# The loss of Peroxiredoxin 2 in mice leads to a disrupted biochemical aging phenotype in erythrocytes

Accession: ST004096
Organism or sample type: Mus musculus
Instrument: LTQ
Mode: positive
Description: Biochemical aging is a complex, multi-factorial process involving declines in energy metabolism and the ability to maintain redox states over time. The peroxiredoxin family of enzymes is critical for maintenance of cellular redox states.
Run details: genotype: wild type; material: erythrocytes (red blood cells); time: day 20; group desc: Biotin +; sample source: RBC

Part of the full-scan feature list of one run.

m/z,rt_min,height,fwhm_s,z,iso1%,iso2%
434.7,5.88,2.8e4,6,-,-,-
674.5,5.88,2.4e4,3,-,-,-
685.5,5.88,1.8e4,5,-,-,-
288.1,5.88,1.7e4,10,-,-,-
559.8,5.88,1.7e4,2,-,-,-
747.6,5.88,1.6e4,2,-,-,-
248.2,5.88,1.5e4,7,-,-,-
593.5,5.88,1.4e4,4,-,-,-
695.7,5.88,1.3e4,4,-,-,-
238.3,5.88,1.3e4,6,-,-,-
535.5,5.89,3.4e4,2,1,49,-
427.3,5.89,3.0e4,5,-,-,-
867.4,5.89,3.0e4,5,-,-,-
625.5,5.89,2.7e4,6,-,-,-
378.3,5.89,2.3e4,7,-,-,-
504.4,5.89,2.0e4,4,-,-,-
216.2,5.89,1.8e4,16,-,-,-
873.6,5.89,1.5e4,2,-,-,-
570.3,5.89,1.2e4,6,-,-,-
516.5,5.89,1.2e4,7,-,-,-
650.2,5.89,1.2e4,3,-,-,-
826.0,5.89,7.7e4,4,-,-,-
827.4,5.89,6.5e4,4,-,-,-
818.6,5.89,5.2e4,2,-,-,-
822.5,5.89,3.6e4,10,-,-,-
493.0,5.89,3.0e4,2,-,-,-
748.6,5.89,2.6e4,5,-,-,-
511.2,5.89,2.0e4,3,-,-,-
280.2,5.89,2.0e4,9,-,-,-
320.3,5.89,1.8e4,4,-,-,-
539.9,5.89,1.6e4,2,-,-,-
870.5,5.89,1.4e4,3,-,-,-
607.9,5.89,1.3e4,2,-,-,-
752.0,5.89,1.2e4,7,-,-,-
529.1,5.89,1.2e4,4,-,-,-
463.4,5.89,1.2e4,5,-,-,-
863.1,5.89,1.2e4,3,-,-,-
405.4,5.90,9.0e4,2,-,-,-
491.7,5.90,6.5e4,4,-,-,-
422.1,5.90,5.9e4,3,-,-,-
